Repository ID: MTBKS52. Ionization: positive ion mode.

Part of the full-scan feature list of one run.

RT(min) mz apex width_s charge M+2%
1.45 113.965 2.9e1 31 - -
1.45 175.029 2.7e1 5 - -
1.45 465.974 1.6e1 4 - -
1.45 589.060 1.4e1 7 - -
1.45 392.968 1.2e1 5 - -
1.45 393.987 5.6e1 3 - -
1.45 419.962 4.2e1 5 - -
1.45 143.038 2.6e1 3 - -
1.45 244.988 2.0e1 4 - -
1.45 151.059 1.4e1 3 - -
1.45 123.055 1.3e1 5 - -
1.46 381.084 5.4e1 3 - -
1.46 453.973 2.5e1 5 - -
1.47 157.013 3.3e1 4 - -
1.47 435.963 2.0e1 4 - -
1.48 143.958 1.8e1 8 - -
1.49 307.084 1.6e1 5 - -
1.51 381.080 4.6e1 5 - -
1.51 141.020 4.4e1 8 - -
1.51 462.971 3.4e1 4 - -
1.51 247.132 1.1e1 4 - -
1.51 125.024 3.8e1 7 - -
1.51 544.078 1.1e1 4 - -
1.51 475.912 1.1e1 3 - -
1.54 113.024 4.9e1 8 - -
1.54 450.982 4.6e1 3 1 -
1.54 141.963 2.9e1 8 - -
1.54 123.009 1.6e1 5 - -
1.54 544.069 1.6e1 4 - -
1.54 588.063 1.4e1 8 - -
1.54 886.949 1.2e1 4 - -
1.55 157.016 5.3e1 9 - -
1.55 143.035 4.6e1 6 - -
1.55 391.985 3.4e1 9 - -
1.55 175.025 2.8e1 8 - -
1.55 589.082 1.7e1 4 - -
1.56 683.909 2.1e1 5 - -
1.56 442.974 3.5e1 3 1 -
1.56 409.019 2.8e1 5 - -
1.56 435.972 2.1e1 5 - -
1.56 289.981 2.0e1 6 - -
1.56 446.985 1.8e1 5 - -
1.56 780.901 1.3e1 4 - -
1.56 143.954 1.3e1 3 - -
1.56 173.963 1.2e1 9 - -
1.57 147.030 4.0e1 7 - -
1.57 442.979 3.1e1 6 1 -
1.58 230.991 5.0e1 6 - -
1.58 347.979 1.7e1 2 - -
1.59 263.960 3.8e1 10 - -
1.59 683.918 1.9e1 5 - -
1.59 613.159 1.1e1 3 - -
1.60 201.956 3.9e1 11 - -
1.60 261.063 3.6e1 9 - -
1.60 291.963 3.3e1 4 - -
1.60 287.980 2.8e1 4 - -
1.60 381.074 2.7e1 4 - -
1.60 415.964 1.1e1 3 - -
1.62 365.106 2.2e1 7 - -
1.64 128.954 2.3e1 8 - -
1.64 143.960 2.0e1 6 - -
1.65 229.157 3.1e1 6 - -
1.65 114.969 1.1e1 5 - -
1.66 145.933 1.4e1 11 - -
1.67 337.589 2.0e1 2 - -
1.68 381.084 1.7e1 5 - -
1.68 187.941 1.2e1 4 - -
1.68 275.990 1.1e1 6 - -
1.69 117.937 1.4e1 11 - -
1.70 228.967 4.3e1 6 - -
1.70 211.966 2.0e1 5 - -
1.71 130.053 3.3e1 6 - -
1.72 544.142 1.5e1 8 - -
1.73 348.074 3.6e1 5 - -
1.73 544.135 1.9e1 6 - -
1.73 673.178 1.9e1 7 - -
1.73 186.958 1.7e1 10 - -
1.73 256.136 1.6e1 4 - -
1.73 568.141 1.3e1 3 - -
1.74 113.968 2.7e1 8 - -
1.78 229.036 1.4e1 5 - -
1.78 246.151 1.3e1 5 - -
1.78 292.135 2.9e1 4 - -
1.78 139.002 2.3e1 4 - -
1.78 114.976 1.3e1 3 - -
1.79 147.043 2.0e1 4 - -
1.79 148.061 1.4e1 4 - -
1.80 111.010 1.4e1 7 - -
1.81 124.050 5.3e1 5 - -
1.81 121.065 3.8e1 5 - -
1.81 331.059 1.7e1 4 - -
1.81 313.564 1.5e1 2 - -
1.82 323.082 5.0e1 5 - -
1.82 696.089 4.9e1 4 - -
1.82 308.080 2.1e1 3 - -
1.82 172.061 1.4e1 4 - -
1.83 229.156 4.4e1 11 - -
1.86 205.037 3.8e1 10 - -
1.86 114.972 1.1e1 4 - -
1.88 205.121 1.8e1 3 - -
1.89 137.083 2.4e1 3 - -
1.89 409.090 2.0e1 4 - -
1.89 667.071 1.9e1 3 - -
1.89 259.045 5.5e1 6 - -
1.89 269.163 4.2e1 5 - -
1.89 119.050 3.7e1 3 - -
1.89 275.563 2.6e1 3 - -
1.89 243.043 2.1e1 3 - -
1.89 213.982 2.0e1 4 - -
1.89 145.967 1.6e1 3 - -
1.89 291.088 1.0e1 3 - -
1.90 538.126 3.0e1 9 - -
1.91 189.959 4.4e1 4 - -
1.91 328.152 2.3e1 2 - -
1.91 199.942 1.8e1 3 - -
1.92 319.981 1.3e1 4 - -
1.93 275.019 1.9e1 4 - -
1.94 188.053 1.1e1 3 - -
1.94 170.046 4.1e1 4 - -
1.97 636.088 1.3e1 4 - -
1.99 121.066 1.3e1 3 - -
1.99 449.224 1.1e1 4 - -
2.00 237.097 1.6e1 3 - -
2.01 241.155 3.6e1 4 - -
2.02 186.960 3.5e1 3 - -
2.05 116.070 2.9e1 4 - -
2.05 258.144 2.0e1 4 - -
2.05 322.089 1.1e1 5 - -
2.10 114.973 1.8e1 15 - -
2.10 117.933 1.2e1 3 - -
2.11 239.105 2.2e1 3 - -
2.12 261.147 3.8e1 3 - -
2.13 143.958 1.2e1 4 - -
2.15 307.078 1.4e1 5 - -
2.17 145.937 1.6e1 6 - -
2.18 114.969 1.2e1 5 - -
2.19 478.108 3.6e1 4 - -
2.19 241.151 2.1e1 4 - -
2.22 130.968 5.3e1 21 - -
2.22 259.073 1.9e1 5 - -
2.24 186.960 2.7e1 12 - -
2.24 189.127 1.3e1 3 - -
2.25 117.937 1.0e1 6 - -
2.26 269.118 2.9e1 4 - -
2.26 268.102 1.2e1 4 - -
2.27 306.043 2.0e1 2 - -
2.28 203.140 3.7e1 3 - -
2.29 160.078 5.6e1 3 - -
2.32 140.048 1.8e1 3 - -
2.33 145.937 1.8e1 4 - -
2.33 143.960 1.4e1 6 - -
2.33 388.222 2.6e1 3 - -
2.35 112.958 1.3e1 15 - -
2.36 275.114 1.2e1 4 - -
2.38 186.959 2.8e1 15 - -
2.38 100.511 1.2e1 4 - -
2.38 179.055 1.7e1 4 - -
2.38 314.186 1.5e1 3 - -
2.38 374.101 1.3e1 3 - -
2.40 243.049 2.3e1 6 - -
2.40 112.018 1.2e1 3 - -
2.41 217.156 5.0e1 3 - -
2.41 318.164 2.0e1 5 - -
2.41 114.974 1.9e1 12 - -
2.42 459.213 1.2e1 3 - -
2.43 215.142 1.6e1 9 - -
2.44 336.050 1.3e1 4 - -
2.44 158.008 1.2e1 4 - -
2.44 159.964 1.6e1 4 - -
2.45 143.066 1.4e1 3 - -
2.47 281.113 1.6e1 3 - -
2.47 115.965 1.4e1 6 - -
2.49 275.111 1.2e1 3 - -
2.51 116.070 2.2e1 4 - -
2.53 219.969 4.4e1 3 - -
2.53 220.978 1.1e1 3 - -
2.54 189.958 3.4e1 3 - -
2.56 149.060 4.9e1 3 - -
2.56 103.053 4.3e1 4 - -
2.57 107.050 1.9e1 4 - -
2.60 143.965 1.5e1 6 - -
2.60 137.063 4.3e1 4 - -
2.62 434.162 3.4e1 4 - -
2.63 115.967 1.3e1 5 - -
2.63 139.030 1.2e1 4 - -
2.63 117.938 1.1e1 6 - -
2.64 145.932 1.8e1 7 - -
2.64 295.131 1.6e1 3 - -
2.66 114.974 1.2e1 4 - -
2.67 369.997 5.5e1 2 - -
2.67 169.052 1.7e1 4 - -
2.68 217.107 4.6e1 3 - -
2.68 355.102 2.4e1 3 - -
2.68 137.022 2.1e1 3 - -
2.69 261.044 2.3e1 3 - -
2.73 308.092 3.2e1 5 - -
2.73 145.927 1.3e1 3 - -
2.74 404.155 4.1e1 4 - -
2.75 173.130 2.5e1 3 - -
2.77 158.008 1.4e1 10 - -
2.78 111.023 2.6e1 6 - -
2.78 247.132 1.2e1 3 - -
2.79 332.009 1.2e1 4 - -
2.80 331.003 3.1e1 3 - -
2.81 243.133 1.8e1 4 - -
2.81 159.967 1.1e1 6 - -
2.82 117.934 1.1e1 6 - -
2.82 322.216 1.3e1 4 - -
2.84 145.931 1.6e1 13 - -
2.86 143.954 1.1e1 3 - -
2.87 231.971 1.4e1 3 - -
2.87 159.030 2.7e1 4 - -
2.87 132.103 2.2e1 4 - -
2.87 254.093 1.5e1 5 - -
2.87 115.970 1.3e1 6 - -
2.88 112.015 1.3e1 3 - -
2.88 115.963 1.2e1 5 - -
2.93 360.212 1.6e1 4 - -
2.93 182.975 1.1e1 5 - -
2.94 247.128 2.6e1 3 - -
2.94 335.116 2.6e1 4 - -
2.94 135.102 2.4e1 3 - -
2.95 243.135 4.2e1 3 - -
2.96 168.067 2.2e1 3 - -
2.96 229.160 1.7e1 6 - -
2.96 114.971 1.4e1 4 - -
2.96 143.958 1.1e1 4 - -
2.97 112.958 1.3e1 5 - -
2.98 186.958 3.4e1 9 - -
3.01 235.063 1.6e1 3 - -
3.02 143.962 1.1e1 4 - -
3.04 114.972 1.5e1 3 - -
3.05 115.965 1.5e1 11 - -
3.10 231.169 4.2e1 3 - -
3.11 145.932 1.2e1 8 - -
3.13 229.156 4.8e1 8 - -
3.15 141.961 4.6e1 31 - -
3.17 117.940 1.2e1 5 - -
3.18 182.972 1.4e1 4 - -
3.20 112.961 1.1e1 4 - -
3.22 146.061 5.5e1 3 - -
3.23 169.980 1.6e1 8 - -
3.25 115.965 1.6e1 7 - -
3.25 158.002 1.3e1 13 - -
3.26 110.018 1.1e1 4 - -
3.26 111.022 2.7e1 4 - -
3.26 166.090 1.4e1 5 - -
3.27 599.165 2.5e1 5 - -
3.29 158.007 1.3e1 2 - -
3.29 159.967 1.1e1 4 - -
3.31 342.200 1.2e1 4 - -
3.31 259.111 1.5e1 2 - -
3.32 339.087 4.7e1 3 - -
3.34 171.064 2.0e1 4 - -
3.35 111.984 1.3e1 7 - -
3.35 158.001 1.2e1 5 - -
3.35 102.092 1.1e1 7 - -
3.36 261.147 5.4e1 2 - -
3.36 573.255 3.1e1 2 - -
3.37 265.158 3.5e1 2 - -
3.38 347.135 2.5e1 3 - -
3.38 145.085 1.5e1 3 - -
3.40 190.053 1.5e1 5 - -
3.40 112.015 1.1e1 4 - -
3.41 112.962 1.1e1 4 - -
3.42 551.914 2.1e1 3 3 -
3.42 259.111 1.3e1 5 - -
3.42 599.167 4.1e1 3 - -
3.43 128.953 5.5e1 112 - -
3.43 114.975 1.4e1 4 - -
3.45 115.965 1.5e1 10 - -
3.45 112.957 1.2e1 5 - -
3.48 787.231 5.5e1 2 - -
3.48 693.074 2.4e1 6 - -
3.52 158.005 1.2e1 4 - -
3.53 114.969 1.5e1 16 - -
3.53 186.959 4.4e1 12 - -
3.54 112.960 2.2e1 6 - -
3.55 110.016 1.2e1 7 - -
3.56 117.091 2.3e1 2 - -
3.56 342.177 1.4e1 5 - -
3.57 163.097 1.4e1 3 - -
3.59 157.998 1.2e1 3 - -
3.60 112.017 1.3e1 26 - -
3.60 114.977 1.3e1 5 - -
3.61 327.204 2.4e1 2 - -
3.62 680.070 5.5e1 4 - -
3.62 635.074 4.6e1 4 - -
3.62 1185.269 2.3e1 3 - -
3.62 609.615 1.7e1 3 - -
3.62 598.140 1.4e1 4 - -
3.62 111.987 1.2e1 3 - -
3.63 681.073 3.9e1 3 - -
3.63 564.136 3.8e1 4 - -
3.63 318.040 1.6e1 5 - -
3.64 635.559 1.2e1 3 - -
3.64 693.077 3.9e1 4 - -
3.64 139.022 1.2e1 9 - -
3.65 130.162 1.1e1 6 - -
3.66 438.191 4.7e1 4 - -
3.68 110.022 1.1e1 6 - -
3.69 727.210 3.6e1 3 - -
3.69 444.220 2.9e1 3 - -
3.71 186.963 2.8e1 9 - -
3.71 263.140 2.1e1 9 - -
3.71 159.965 1.4e1 7 - -
3.72 243.051 5.3e1 4 - -
3.72 117.936 1.3e1 8 - -
3.73 147.045 2.8e1 4 - -
3.74 221.064 1.4e1 4 - -
3.74 203.975 1.2e1 3 - -
3.74 158.004 1.1e1 3 - -
3.75 743.216 3.2e1 8 - -
3.75 139.989 1.1e1 4 - -
3.77 111.020 3.7e1 35 - -
3.78 169.978 1.3e1 5 - -
3.79 186.958 3.3e1 12 - -
3.80 115.968 1.1e1 3 - -
3.82 1184.277 3.5e1 3 - -
3.82 924.628 1.6e1 4 - -
3.83 1741.448 3.5e1 3 - -
3.83 1794.371 1.9e1 3 - -
3.83 598.151 1.7e1 6 - -
3.83 683.084 1.6e1 4 - -
3.83 339.555 1.4e1 5 - -
3.84 338.551 3.3e1 5 - -
3.84 207.069 1.4e1 5 - -
3.84 925.143 1.2e1 3 - -
3.85 393.214 2.3e1 3 - -
3.86 343.139 1.7e1 5 - -
3.86 733.049 1.6e1 4 - -
3.87 409.187 5.1e1 4 - -
3.87 338.547 3.7e1 3 - -
3.87 585.650 1.7e1 4 - -
3.87 154.994 1.5e1 4 - -
3.88 1741.456 5.1e1 4 - -
3.88 607.605 4.9e1 5 - -
3.88 609.606 1.6e1 5 - -
3.89 582.692 5.0e1 4 - -
3.90 1199.231 5.1e1 3 - -
3.90 597.139 3.2e1 3 - -
3.90 341.133 2.4e1 3 - -
3.90 1763.409 2.0e1 3 - -
3.90 564.586 1.3e1 3 - -
3.91 618.065 4.1e1 4 - -
3.91 637.129 1.4e1 4 - -
3.92 592.111 5.1e1 4 - -
3.92 625.172 2.3e1 3 - -
3.94 667.087 5.3e1 4 - -
3.94 385.129 3.5e1 3 - -
3.94 1245.274 3.4e1 2 - -
3.95 545.038 3.7e1 3 - -
3.95 333.039 2.6e1 3 - -
3.95 635.144 2.5e1 4 - -
3.95 544.031 1.6e1 3 - -
3.95 665.580 1.4e1 3 - -
3.96 627.162 5.2e1 3 - -
3.96 447.093 3.9e1 3 - -
3.96 662.078 2.8e1 4 - -
3.96 773.201 1.9e1 4 - -
3.96 158.004 1.3e1 9 - -
3.97 1000.131 1.8e1 4 - -
3.97 111.984 1.7e1 2 - -
3.99 758.213 3.3e1 4 - -
3.99 156.969 1.3e1 3 - -
4.00 422.157 3.4e1 4 - -
4.00 186.958 2.9e1 5 - -
4.02 635.295 1.5e1 3 - -
4.03 356.074 3.3e1 6 - -
4.03 583.146 1.2e1 4 - -
4.03 726.014 3.4e1 4 1 -
4.03 411.198 2.2e1 3 - -
4.03 583.158 1.2e1 7 - -
4.04 435.979 5.4e1 3 - -
4.04 353.051 4.6e1 5 - -
4.04 209.156 3.1e1 3 - -
4.04 263.145 1.5e1 4 - -
4.05 561.040 1.4e1 4 - -
4.07 186.961 2.7e1 4 - -
4.08 1151.293 5.3e1 2 - -
4.08 330.546 2.3e1 3 - -
4.08 310.039 2.0e1 3 - -
4.08 445.111 1.8e1 4 - -
4.08 664.069 3.5e1 3 - -
4.08 451.129 2.2e1 4 - -
4.08 589.149 2.0e1 3 - -
4.09 618.066 5.6e1 4 - -
4.11 1069.115 3.8e1 2 - -
4.11 439.989 1.6e1 3 - -
4.11 154.987 1.1e1 4 - -
4.12 361.055 3.6e1 3 - -
4.12 1071.138 1.4e1 3 - -
4.13 612.165 5.2e1 3 - -
4.13 841.103 3.8e1 3 - -
4.13 581.146 2.8e1 4 - -
4.14 842.089 1.6e1 3 - -
4.14 115.965 1.2e1 3 - -
4.15 159.104 2.4e1 3 - -
4.15 169.048 1.7e1 2 - -
4.16 1035.252 1.8e1 3 - -
